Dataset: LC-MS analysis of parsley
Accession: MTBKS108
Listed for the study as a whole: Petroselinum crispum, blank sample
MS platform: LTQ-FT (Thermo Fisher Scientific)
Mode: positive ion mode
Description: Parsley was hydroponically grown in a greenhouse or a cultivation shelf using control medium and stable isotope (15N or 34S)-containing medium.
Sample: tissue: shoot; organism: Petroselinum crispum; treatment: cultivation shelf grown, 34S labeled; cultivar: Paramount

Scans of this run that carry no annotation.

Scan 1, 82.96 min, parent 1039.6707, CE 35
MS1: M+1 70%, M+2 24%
strong (>30%): 502.4145 520.3640
medium (5-30%): 503.4061 521.3814 534.4451 623.3126

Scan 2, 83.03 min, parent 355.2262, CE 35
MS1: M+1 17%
strong (>30%): 149.0404 257.1810 337.2498
medium (5-30%): 150.9300 191.1111 205.0420 255.2093 271.2068 281.1323 299.2068

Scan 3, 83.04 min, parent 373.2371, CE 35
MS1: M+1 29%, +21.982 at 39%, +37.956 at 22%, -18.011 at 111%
strong (>30%): 273.1872 354.4078 355.3498
medium (5-30%): 116.1335 203.2381 271.2119 279.3268 326.3243 337.2734 345.2813

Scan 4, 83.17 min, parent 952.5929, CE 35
strong (>30%): 413.3410 520.4740 579.5414 668.1043 697.6115 818.3554 869.4361 934.5563 936.0857
medium (5-30%): 651.8352

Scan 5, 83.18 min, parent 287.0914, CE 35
strong (>30%): 203.0435
medium (5-30%): 144.0990 161.0016 202.2518 278.0744
weak (<5%): 200.9953

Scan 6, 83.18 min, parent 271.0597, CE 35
strong (>30%): 153.0098 203.0805
medium (5-30%): 118.9998 154.0652 185.0448 215.0596 225.2622 229.1248 243.0778 252.7364

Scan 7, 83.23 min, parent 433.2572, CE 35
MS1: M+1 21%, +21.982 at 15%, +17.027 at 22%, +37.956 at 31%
strong (>30%): 251.2357 269.0395
medium (5-30%): 147.0222 215.1488 233.2292 415.1535

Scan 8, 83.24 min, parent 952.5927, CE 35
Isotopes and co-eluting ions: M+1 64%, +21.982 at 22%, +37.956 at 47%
strong (>30%): 678.6352 701.3117 747.3407 755.6584 780.4714 795.2629 837.4730 880.8607 930.6169 934.3608

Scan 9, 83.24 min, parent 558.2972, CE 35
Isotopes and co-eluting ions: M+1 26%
strong (>30%): 499.2040
medium (5-30%): 201.0716 360.7349 426.3641 483.8679 528.3013 528.9399 539.4267 540.5665
weak (<5%): 441.0928

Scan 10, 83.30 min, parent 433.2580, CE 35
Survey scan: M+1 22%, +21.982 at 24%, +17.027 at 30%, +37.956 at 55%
strong (>30%): 251.1307 269.1917
medium (5-30%): 147.0720 215.1408 233.1747 415.2361

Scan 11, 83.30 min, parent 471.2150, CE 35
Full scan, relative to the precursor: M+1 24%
strong (>30%): 307.1628
medium (5-30%): 218.0200 430.0727 452.2824 453.4103
weak (<5%): 324.3801 447.2993

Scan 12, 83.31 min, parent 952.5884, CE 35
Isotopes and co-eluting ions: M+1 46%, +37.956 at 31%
strong (>30%): 520.5596 641.9370 669.1068 807.3354 811.6511 828.4103 867.6122 892.1306 934.9468 937.1308

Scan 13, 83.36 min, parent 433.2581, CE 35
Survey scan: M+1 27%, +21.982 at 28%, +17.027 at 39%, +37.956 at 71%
strong (>30%): 251.1401
medium (5-30%): 146.9453 215.1640 233.2179 269.2228 415.1792

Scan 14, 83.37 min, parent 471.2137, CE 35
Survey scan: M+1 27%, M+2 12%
strong (>30%): 307.2410
medium (5-30%): 429.8228 452.1891 453.1899

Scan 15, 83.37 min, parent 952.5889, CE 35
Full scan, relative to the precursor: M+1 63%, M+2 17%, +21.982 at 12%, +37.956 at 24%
strong (>30%): 520.5460 658.3838 732.4446 841.7228 893.5844 912.6618 934.7529 935.4573 936.6124 937.4014

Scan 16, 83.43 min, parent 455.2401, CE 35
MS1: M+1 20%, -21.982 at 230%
strong (>30%): 291.2130 313.2884 436.1476
medium (5-30%): 314.3090 437.2126

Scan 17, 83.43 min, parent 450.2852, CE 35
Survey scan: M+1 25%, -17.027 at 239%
strong (>30%): 432.9226
medium (5-30%): 431.3249
weak (<5%): 251.2295 268.9292

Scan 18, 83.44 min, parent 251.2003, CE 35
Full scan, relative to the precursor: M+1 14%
strong (>30%): 215.1419 233.0974
medium (5-30%): 95.0203 121.1320 122.9995 135.1249 137.0544 149.0608 151.1305 195.1652

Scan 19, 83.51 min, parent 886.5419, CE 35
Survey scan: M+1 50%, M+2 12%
strong (>30%): 453.8648 552.2311 569.4183 590.7899 604.9727 685.3410 788.6476 849.2460 867.4187 868.5745

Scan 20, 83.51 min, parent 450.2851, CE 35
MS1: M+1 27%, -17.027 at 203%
strong (>30%): 433.0211
medium (5-30%): 431.3791
weak (<5%): 251.1290 268.9701

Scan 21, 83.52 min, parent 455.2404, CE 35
strong (>30%): 313.2914 436.2106
medium (5-30%): 291.2413 314.3218 437.2920

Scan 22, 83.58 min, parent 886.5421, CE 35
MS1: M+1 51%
strong (>30%): 403.2596 454.1907 657.4675 685.6443 723.5665 734.6887 824.5120 864.7354 867.2031 868.5549

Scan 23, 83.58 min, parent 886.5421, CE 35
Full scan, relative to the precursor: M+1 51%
strong (>30%): 454.2398 825.3167 857.0007
medium (5-30%): 455.3577 602.1290 752.2189 758.6039 843.4321 868.7210 869.6896

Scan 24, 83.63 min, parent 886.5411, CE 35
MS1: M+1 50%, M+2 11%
strong (>30%): 437.2079 724.6700 752.6224 824.6104 825.5645 827.3628 849.8131 867.5379
medium (5-30%): 442.3586 842.5906

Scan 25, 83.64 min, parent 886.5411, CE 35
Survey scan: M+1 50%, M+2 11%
strong (>30%): 454.2324
medium (5-30%): 291.1896 436.3793 574.1143 579.1227 583.6609 725.5797 739.3549 825.6026 869.3239

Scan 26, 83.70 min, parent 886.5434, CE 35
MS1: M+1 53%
strong (>30%): 454.2960
medium (5-30%): 659.5500 735.7885 746.6889 798.5638 819.5510 825.5461 844.2858 868.4553 869.4199

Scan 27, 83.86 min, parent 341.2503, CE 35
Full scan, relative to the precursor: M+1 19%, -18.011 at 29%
strong (>30%): 323.2822
weak (<5%): 247.3004

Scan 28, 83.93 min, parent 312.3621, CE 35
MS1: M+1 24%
strong (>30%): 294.2009 295.2320
medium (5-30%): 94.9813 253.1642 253.9293 267.1614 270.1906 276.2145 284.2869 297.0718

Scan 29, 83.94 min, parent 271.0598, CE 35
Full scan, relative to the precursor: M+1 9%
strong (>30%): 152.9509 203.0193 215.1400 228.9873 253.3115
medium (5-30%): 144.9573 211.1591 225.2137 230.0791 243.1915

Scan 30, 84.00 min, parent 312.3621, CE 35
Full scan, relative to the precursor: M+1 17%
strong (>30%): 294.1630
medium (5-30%): 98.9325 250.8312 252.3093 265.9916 269.2376 271.0911 277.9728 294.9089 298.2420
